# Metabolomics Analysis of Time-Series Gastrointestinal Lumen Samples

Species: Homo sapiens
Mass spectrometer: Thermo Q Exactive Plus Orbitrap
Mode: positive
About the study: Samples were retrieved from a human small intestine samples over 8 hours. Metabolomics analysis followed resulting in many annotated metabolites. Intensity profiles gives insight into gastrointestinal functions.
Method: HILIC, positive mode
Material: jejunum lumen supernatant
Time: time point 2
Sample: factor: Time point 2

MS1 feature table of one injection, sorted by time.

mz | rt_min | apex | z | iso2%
123.1002 | 0.04 | 8.0e5 | - | -
214.0660 | 0.06 | 1.5e5 | - | -
198.1814 | 0.06 | 2.6e5 | - | -
61.0399 | 0.08 | 6.7e5 | - | -
214.1465 | 0.10 | 6.0e5 | - | -
101.0791 | 0.10 | 6.5e5 | - | -
214.0673 | 0.10 | 1.7e5 | - | -
214.1162 | 0.10 | 1.5e5 | - | -
77.0386 | 0.11 | 1.8e6 | 1 | -
101.0793 | 0.12 | 5.4e5 | - | -
214.1499 | 0.12 | 4.7e5 | - | -
142.0040 | 0.17 | 1.8e5 | - | -
77.0386 | 0.17 | 1.8e6 | - | -
214.0335 | 0.17 | 6.4e5 | - | -
214.1440 | 0.17 | 4.0e5 | - | -
100.0777 | 0.17 | 1.5e5 | - | -
95.0493 | 0.19 | 4.2e5 | - | -
142.0040 | 0.20 | 1.7e5 | - | -
88.1122 | 0.22 | 8.7e5 | - | -
60.0447 | 0.22 | 8.2e5 | - | -
101.0792 | 0.22 | 6.8e5 | 1 | -
92.0370 | 0.22 | 3.1e5 | - | -
77.0386 | 0.23 | 1.7e6 | - | -
101.0793 | 0.23 | 6.0e5 | 1 | -
214.0300 | 0.23 | 4.8e5 | - | -
88.1122 | 0.24 | 8.3e5 | - | -
196.1801 | 0.25 | 1.3e5 | - | -
60.0447 | 0.26 | 8.8e5 | 1 | -
142.0039 | 0.26 | 1.9e5 | - | -
124.0871 | 0.26 | 3.0e5 | - | -
88.1122 | 0.27 | 8.9e5 | - | -
60.0447 | 0.27 | 8.7e5 | 1 | -
214.1445 | 0.27 | 4.6e5 | - | -
72.0809 | 0.28 | 2.0e5 | - | -
77.0386 | 0.29 | 1.8e6 | - | -
123.1001 | 0.30 | 8.5e5 | - | -
61.0399 | 0.31 | 5.5e5 | - | -
214.0298 | 0.31 | 5.0e5 | - | -
77.0386 | 0.32 | 2.0e6 | - | -
214.9538 | 0.32 | 1.3e5 | - | -
103.9557 | 0.33 | 1.3e5 | - | -
60.0447 | 0.33 | 8.6e5 | - | -
198.1770 | 0.33 | 2.8e5 | - | -
78.0421 | 0.34 | 1.4e5 | - | -
101.0792 | 0.34 | 6.1e5 | - | -
214.1123 | 0.34 | 1.8e5 | - | -
123.1003 | 0.34 | 7.8e5 | - | -
214.1442 | 0.37 | 4.0e5 | - | -
77.0387 | 0.38 | 1.7e6 | 1 | -
214.1479 | 0.38 | 6.1e5 | - | -
118.0864 | 0.38 | 1.7e5 | - | -
214.0298 | 0.38 | 3.8e5 | - | -
196.1802 | 0.38 | 1.4e5 | - | -
72.0809 | 0.39 | 1.9e5 | - | -
60.0447 | 0.40 | 8.9e5 | - | -
142.0039 | 0.41 | 1.9e5 | - | -
198.1770 | 0.41 | 2.2e5 | - | -
61.0399 | 0.42 | 6.1e5 | - | -
77.0387 | 0.43 | 1.9e6 | - | -
114.0915 | 0.43 | 4.3e5 | - | -
72.0809 | 0.43 | 2.1e5 | - | -
124.0871 | 0.44 | 2.9e5 | - | -
123.0999 | 0.45 | 8.3e5 | - | -
101.0792 | 0.45 | 6.6e5 | - | -
115.1231 | 0.46 | 1.3e5 | - | -
197.1676 | 0.46 | 2.5e5 | - | -
142.0039 | 0.46 | 1.7e5 | - | -
60.0447 | 0.47 | 9.0e5 | - | -
88.1122 | 0.48 | 8.9e5 | - | -
214.1447 | 0.49 | 4.4e5 | - | -
60.0447 | 0.49 | 8.8e5 | 1 | -
142.0039 | 0.50 | 1.8e5 | - | -
214.0355 | 0.51 | 4.7e5 | - | -
102.1279 | 0.51 | 1.4e6 | - | -
197.1675 | 0.51 | 2.5e5 | - | -
92.0370 | 0.52 | 2.8e5 | - | -
61.0399 | 0.52 | 6.0e5 | - | -
214.1473 | 0.53 | 6.2e5 | 1 | -
78.0421 | 0.53 | 1.5e5 | - | -
123.0999 | 0.54 | 8.6e5 | - | -
214.0674 | 0.54 | 2.5e5 | - | -
84.0809 | 0.55 | 2.1e5 | - | -
214.1158 | 0.55 | 1.6e5 | - | -
214.0354 | 0.55 | 4.7e5 | - | -
196.1796 | 0.56 | 1.5e5 | - | -
77.0386 | 0.57 | 1.9e6 | 1 | -
214.1440 | 0.57 | 3.5e5 | - | -
101.0792 | 0.58 | 6.0e5 | - | -
61.0399 | 0.58 | 5.9e5 | - | -
196.1805 | 0.58 | 1.4e5 | - | -
100.0774 | 0.58 | 2.2e5 | - | -
60.0447 | 0.60 | 8.2e5 | - | -
88.1122 | 0.60 | 9.4e5 | - | -
214.1124 | 0.60 | 1.7e5 | - | -
214.0624 | 0.60 | 1.4e5 | - | -
74.0966 | 0.62 | 2.3e6 | - | -
61.0399 | 0.62 | 5.5e5 | - | -
88.1122 | 0.63 | 9.0e5 | - | -
60.0447 | 0.63 | 7.7e5 | - | -
123.1001 | 0.63 | 7.3e5 | - | -
102.1279 | 0.63 | 1.4e6 | - | -
77.0386 | 0.63 | 1.7e6 | - | -
101.0794 | 0.64 | 5.1e5 | - | -
101.0792 | 0.64 | 6.5e5 | - | -
78.0421 | 0.64 | 1.6e5 | - | -
61.0399 | 0.66 | 5.9e5 | - | -
214.1499 | 0.66 | 4.5e5 | - | -
80.0496 | 0.69 | 2.5e5 | - | -
77.0386 | 0.70 | 1.7e6 | - | -
214.0319 | 0.70 | 6.3e5 | - | -
100.0775 | 0.70 | 1.6e5 | - | -
198.1768 | 0.72 | 2.2e5 | - | -
88.1122 | 0.73 | 7.9e5 | - | -
152.1283 | 0.74 | 1.4e5 | - | -
77.0386 | 0.74 | 1.6e6 | - | -
88.1122 | 0.74 | 8.8e5 | - | -
60.0447 | 0.75 | 9.2e5 | - | -
61.0399 | 0.76 | 5.2e5 | - | -
78.0421 | 0.77 | 1.5e5 | - | -
214.0298 | 0.77 | 4.7e5 | - | -
61.0399 | 0.78 | 5.8e5 | - | -
77.0387 | 0.79 | 1.6e6 | - | -
142.0040 | 0.79 | 2.0e5 | - | -
214.0674 | 0.79 | 1.9e5 | - | -
100.0793 | 0.79 | 1.5e5 | - | -
142.9966 | 0.79 | 1.4e5 | - | -
214.0298 | 0.80 | 4.4e5 | - | -
88.1122 | 0.81 | 8.3e5 | - | -
77.0386 | 0.81 | 1.8e6 | - | -
123.0999 | 0.81 | 8.8e5 | - | -
214.1440 | 0.81 | 3.6e5 | - | -
214.0338 | 0.81 | 6.0e5 | 1 | -
196.1800 | 0.81 | 1.3e5 | - | -
101.0792 | 0.82 | 5.8e5 | - | -
214.0301 | 0.83 | 4.7e5 | - | -
89.0598 | 0.83 | 2.0e5 | - | -
88.1122 | 0.84 | 8.5e5 | - | -
119.0687 | 0.84 | 3.1e5 | - | -
60.0447 | 0.84 | 8.9e5 | - | -
92.0370 | 0.84 | 3.2e5 | - | -
74.0965 | 0.85 | 2.3e6 | - | -
124.0871 | 0.85 | 3.6e5 | - | -
102.1279 | 0.86 | 1.4e6 | - | -
101.0792 | 0.86 | 5.8e5 | - | -
536.3508 | 0.87 | 3.5e5 | 1 | -
513.2751 | 0.87 | 1.7e5 | - | -
60.0447 | 0.87 | 7.5e5 | - | -
491.2929 | 0.87 | 7.1e5 | 1 | -
61.0399 | 0.87 | 5.1e5 | - | -
214.0709 | 0.88 | 2.6e5 | - | -
102.1279 | 0.91 | 1.3e6 | - | -
101.0792 | 0.91 | 6.5e5 | - | -
61.0399 | 0.91 | 5.7e5 | - | -
142.0041 | 0.91 | 1.9e5 | - | -
77.0386 | 0.91 | 1.7e6 | 1 | -
198.1773 | 0.91 | 2.4e5 | - | -
60.0447 | 0.92 | 8.3e5 | - | -
214.0330 | 0.92 | 6.0e5 | 1 | -
758.2229 | 0.93 | 4.0e5 | 1 | 63
832.2417 | 0.93 | 2.2e5 | 1 | -
684.2040 | 0.94 | 9.9e5 | 1 | 50
647.4601 | 0.94 | 5.2e5 | - | -
685.4367 | 0.94 | 4.7e5 | 1 | -
73.7153 | 0.94 | 3.4e5 | - | -
78.7217 | 0.94 | 2.5e5 | - | -
75.6071 | 0.94 | 2.4e5 | - | -
694.4971 | 0.94 | 2.4e5 | 1 | -
73.8268 | 0.94 | 1.5e5 | - | -
73.7167 | 0.94 | 1.4e5 | - | -
447.3477 | 0.95 | 1.8e5 | - | -
102.1279 | 0.96 | 1.2e6 | - | -
518.3695 | 0.96 | 8.7e5 | 1 | -
371.3162 | 0.96 | 7.2e5 | 1 | -
391.2849 | 0.96 | 5.4e5 | 1 | -
419.3165 | 0.96 | 4.2e5 | 1 | -
388.3425 | 0.96 | 2.4e5 | - | -
628.1959 | 0.96 | 2.2e5 | 1 | 35
170.1177 | 0.96 | 1.5e5 | - | -
546.4010 | 0.97 | 5.3e5 | 1 | -
416.3739 | 0.97 | 3.8e5 | - | -
554.1772 | 0.97 | 3.3e5 | 1 | 27
356.2801 | 0.97 | 2.3e5 | - | -
436.3426 | 0.97 | 2.1e5 | - | -
464.3744 | 0.97 | 2.0e5 | - | -
403.2335 | 0.98 | 3.2e5 | - | -
448.2914 | 0.98 | 2.6e5 | - | -
531.4087 | 0.98 | 1.9e5 | - | -
102.1279 | 0.98 | 1.3e6 | - | -
88.1122 | 0.98 | 8.5e5 | 1 | -
463.1313 | 0.98 | 3.1e5 | - | -
371.1021 | 0.98 | 2.6e5 | 1 | -
283.2639 | 0.98 | 2.3e5 | - | -
223.0644 | 0.98 | 2.3e5 | - | -
314.3059 | 0.98 | 2.2e5 | - | -
300.2904 | 0.98 | 2.2e5 | - | -
328.3216 | 0.98 | 2.1e5 | - | -
480.1575 | 0.98 | 1.8e5 | - | -
119.0858 | 0.98 | 1.5e5 | - | -
474.3140 | 0.98 | 1.4e5 | - | -
269.2481 | 0.99 | 5.3e5 | - | -
279.1596 | 0.99 | 3.8e5 | - | -
149.0236 | 0.99 | 3.4e5 | - | -
286.2746 | 0.99 | 3.3e5 | - | -
255.2323 | 0.99 | 3.0e5 | - | -
336.2752 | 0.99 | 2.8e5 | - | -
324.2176 | 0.99 | 2.3e5 | - | -
297.0831 | 0.99 | 2.3e5 | - | -
226.1596 | 0.99 | 1.7e5 | - | -
272.2590 | 0.99 | 1.5e5 | - | -
219.1958 | 1.00 | 9.3e5 | 1 | -
236.2225 | 1.00 | 7.5e5 | - | -
273.1704 | 1.00 | 6.4e5 | - | -
290.1968 | 1.00 | 5.2e5 | - | -
318.2282 | 1.00 | 3.0e5 | - | -
241.2166 | 1.00 | 2.8e5 | - | -
389.1127 | 1.00 | 2.7e5 | - | -
163.0757 | 1.00 | 2.6e5 | - | -
227.2009 | 1.00 | 2.5e5 | - | -
293.2481 | 1.00 | 1.9e5 | - | -
388.2129 | 1.00 | 1.8e5 | - | -
313.1443 | 1.00 | 1.8e5 | - | -
305.2482 | 1.00 | 1.4e5 | - | -
343.1547 | 1.00 | 1.4e5 | - | -
122.1009 | 1.00 | 1.4e5 | - | -
267.1726 | 1.00 | 9.4e5 | - | -
360.1813 | 1.00 | 5.7e5 | - | -
291.2324 | 1.00 | 2.7e5 | 1 | -
98.9843 | 1.00 | 2.3e5 | - | -
336.2903 | 1.00 | 1.5e5 | - | -
287.1495 | 1.00 | 1.4e5 | - | -
304.1762 | 1.01 | 1.3e6 | 1 | -
149.0601 | 1.01 | 7.7e5 | - | -
292.1761 | 1.01 | 7.2e5 | - | -
332.1499 | 1.01 | 5.3e5 | 1 | -
113.0599 | 1.01 | 5.1e5 | - | -
315.1233 | 1.01 | 4.1e5 | - | -
307.2275 | 1.01 | 3.0e5 | - | -
348.2022 | 1.01 | 3.0e5 | - | -
352.2854 | 1.01 | 2.7e5 | - | -
237.1857 | 1.01 | 2.3e5 | - | -
320.2074 | 1.01 | 2.1e5 | - | -
215.1277 | 1.01 | 2.0e5 | - | -
324.2539 | 1.01 | 1.8e5 | - | -
255.1959 | 1.01 | 1.7e5 | - | -
223.1697 | 1.01 | 1.4e5 | - | -
289.2743 | 1.02 | 1.6e6 | 1 | -
334.3322 | 1.02 | 7.5e5 | - | -
265.1045 | 1.02 | 6.1e5 | - | -
214.0355 | 1.02 | 4.2e5 | - | -
265.2170 | 1.02 | 3.2e5 | - | -
278.1603 | 1.02 | 3.0e5 | - | -
354.2645 | 1.02 | 1.4e5 | - | -
213.2286 | 1.02 | 1.4e5 | - | -
214.9567 | 1.02 | 1.3e5 | - | -
366.3737 | 1.03 | 3.9e5 | - | -
277.1288 | 1.03 | 3.8e5 | - | -
340.3595 | 1.03 | 2.9e5 | - | -
320.3167 | 1.03 | 2.7e5 | - | -
459.4166 | 1.03 | 2.5e5 | - | -
197.1680 | 1.03 | 2.2e5 | - | -
291.1962 | 1.03 | 2.1e5 | - | -
383.4001 | 1.03 | 1.9e5 | - | -
326.2331 | 1.03 | 1.9e5 | - | -
230.1755 | 1.03 | 1.7e5 | - | -
171.1018 | 1.03 | 1.6e5 | - | -
258.2072 | 1.03 | 1.5e5 | - | -
165.0914 | 1.03 | 1.4e5 | - | -
294.1554 | 1.03 | 1.3e5 | - | -
254.2120 | 1.04 | 1.3e6 | 1 | -
350.3272 | 1.04 | 9.5e5 | 1 | -
723.6623 | 1.04 | 6.5e5 | - | -
114.0916 | 1.04 | 5.8e5 | - | -
275.2587 | 1.04 | 5.3e5 | - | -
227.1645 | 1.04 | 4.7e5 | - | -
84.5837 | 1.04 | 4.4e5 | - | -
272.2227 | 1.04 | 4.2e5 | - | -
261.2429 | 1.04 | 3.8e5 | - | -
84.5853 | 1.04 | 2.8e5 | - | -
93.0701 | 1.04 | 2.6e5 | - | -
250.1786 | 1.04 | 2.2e5 | - | -
123.1170 | 1.04 | 2.2e5 | - | -
333.3007 | 1.04 | 2.0e5 | - | -
147.1171 | 1.04 | 1.8e5 | - | -
195.1382 | 1.04 | 1.4e5 | - | -
184.1703 | 1.04 | 1.3e5 | - | -
191.1434 | 1.04 | 2.3e6 | 1 | -
408.3091 | 1.04 | 2.0e6 | 1 | -
173.1329 | 1.04 | 1.7e6 | 1 | -
209.1780 | 1.04 | 1.6e6 | 1 | -
107.0705 | 1.04 | 1.5e6 | - | -
163.1484 | 1.04 | 1.0e6 | - | -
310.3110 | 1.04 | 8.5e5 | 1 | -
95.0857 | 1.04 | 7.9e5 | - | -
81.0700 | 1.04 | 7.4e5 | - | -
417.3695 | 1.04 | 7.3e5 | 1 | -
170.1543 | 1.04 | 6.8e5 | - | -
181.1590 | 1.04 | 6.4e5 | - | -
211.1699 | 1.04 | 6.4e5 | - | -
193.1591 | 1.04 | 4.8e5 | - | -
242.1756 | 1.04 | 4.6e5 | - | -
192.1513 | 1.04 | 4.3e5 | - | -
214.1805 | 1.04 | 4.2e5 | - | -
278.2695 | 1.04 | 3.9e5 | - | -
91.0544 | 1.04 | 3.9e5 | - | -
368.3166 | 1.04 | 3.8e5 | - | -
256.2277 | 1.04 | 3.8e5 | - | -
771.6478 | 1.04 | 3.6e5 | - | -
107.0857 | 1.04 | 3.6e5 | - | -
109.1014 | 1.04 | 3.5e5 | - | -
175.1485 | 1.04 | 3.1e5 | - | -
128.1073 | 1.04 | 3.0e5 | - | -
444.3801 | 1.04 | 3.0e5 | - | -
131.0858 | 1.04 | 2.9e5 | - | -
266.2122 | 1.04 | 2.8e5 | - | -
312.3266 | 1.04 | 2.7e5 | - | -
233.1323 | 1.04 | 2.6e5 | - | -
111.0807 | 1.04 | 2.4e5 | - | -
121.1015 | 1.04 | 2.3e5 | - | -
149.1328 | 1.04 | 2.2e5 | - | -
245.1755 | 1.04 | 2.2e5 | - | -
61.8055 | 1.04 | 2.1e5 | - | -
430.3647 | 1.04 | 2.1e5 | - | -
79.0544 | 1.04 | 2.1e5 | - | -
105.0701 | 1.04 | 2.0e5 | - | -
97.0650 | 1.04 | 1.8e5 | - | -
200.1923 | 1.04 | 1.6e5 | - | -
285.2179 | 1.04 | 1.6e5 | - | -
126.0916 | 1.04 | 1.5e5 | - | -
61.8064 | 1.04 | 1.4e5 | - | -
424.2833 | 1.04 | 1.4e5 | - | -
240.1964 | 1.04 | 1.3e5 | - | -
292.2852 | 1.05 | 2.0e6 | 1 | -
280.1185 | 1.05 | 1.4e6 | 1 | -
336.3268 | 1.05 | 1.3e6 | 1 | -
109.0286 | 1.05 | 8.1e5 | - | -
284.2955 | 1.05 | 5.5e5 | - | -
89.0598 | 1.05 | 5.0e5 | - | -
200.1649 | 1.05 | 4.4e5 | - | -
198.1493 | 1.05 | 4.1e5 | - | -
207.0656 | 1.05 | 4.0e5 | - | -
81.0336 | 1.05 | 3.9e5 | - | -
249.2064 | 1.05 | 3.3e5 | - | -
322.2957 | 1.05 | 2.7e5 | - | -
212.2015 | 1.05 | 2.5e5 | - | -
233.2117 | 1.05 | 2.4e5 | - | -
216.1599 | 1.05 | 2.3e5 | - | -
260.1501 | 1.05 | 2.2e5 | - | -
429.3694 | 1.05 | 2.1e5 | - | -
394.3535 | 1.05 | 2.0e5 | - | -
181.1226 | 1.05 | 1.7e5 | - | -
142.1229 | 1.05 | 1.5e5 | - | -
269.2096 | 1.05 | 1.5e5 | - | -
183.1020 | 1.05 | 1.3e5 | - | -
74.0965 | 1.06 | 2.1e6 | - | -
399.3952 | 1.06 | 1.1e6 | 1 | -
336.3116 | 1.06 | 9.9e5 | 1 | -
282.2798 | 1.06 | 8.0e5 | 1 | -
239.1284 | 1.06 | 5.6e5 | - | -
192.1388 | 1.06 | 4.6e5 | - | -
403.3540 | 1.06 | 4.2e5 | - | -
288.2540 | 1.06 | 2.7e5 | - | -
380.3377 | 1.06 | 2.7e5 | - | -
323.2223 | 1.06 | 2.5e5 | - | -
352.3216 | 1.06 | 2.4e5 | - | -
123.0807 | 1.06 | 2.2e5 | - | -
202.1442 | 1.06 | 1.8e5 | - | -
167.1071 | 1.06 | 1.7e5 | - | -
256.2640 | 1.07 | 1.1e6 | - | -
375.3224 | 1.07 | 8.1e5 | - | -
306.1917 | 1.07 | 8.0e5 | 1 | -
368.2802 | 1.07 | 8.0e5 | 1 | -
88.1122 | 1.07 | 7.7e5 | - | -
340.2490 | 1.07 | 7.1e5 | 1 | -
94.0653 | 1.07 | 6.0e5 | - | -
163.0757 | 1.07 | 4.9e5 | - | -
170.1179 | 1.07 | 4.6e5 | - | -
305.2118 | 1.07 | 3.3e5 | - | -
135.1171 | 1.07 | 3.1e5 | - | -
326.3059 | 1.07 | 2.5e5 | - | -
217.1075 | 1.07 | 2.4e5 | - | -
188.1284 | 1.07 | 2.4e5 | - | -
293.1966 | 1.07 | 2.0e5 | - | -
219.1958 | 1.07 | 2.0e5 | - | -
299.2587 | 1.07 | 2.0e5 | - | -
294.2647 | 1.07 | 2.0e5 | - | -
284.1863 | 1.07 | 1.9e5 | - | -
153.0914 | 1.07 | 1.8e5 | - | -
271.1548 | 1.07 | 1.7e5 | - | -
345.2041 | 1.07 | 1.6e5 | - | -
125.0964 | 1.07 | 1.5e5 | - | -
155.1069 | 1.07 | 1.4e5 | - | -
332.2802 | 1.07 | 1.2e6 | 1 | -
352.3065 | 1.07 | 7.2e5 | 1 | -
191.1798 | 1.07 | 6.0e5 | - | -
172.1335 | 1.07 | 5.1e5 | - | -
390.3138 | 1.07 | 5.0e5 | - | -
360.3115 | 1.07 | 4.4e5 | - | -
334.2232 | 1.07 | 4.2e5 | - | -
179.0642 | 1.07 | 4.1e5 | - | -
228.2329 | 1.07 | 2.2e5 | - | -
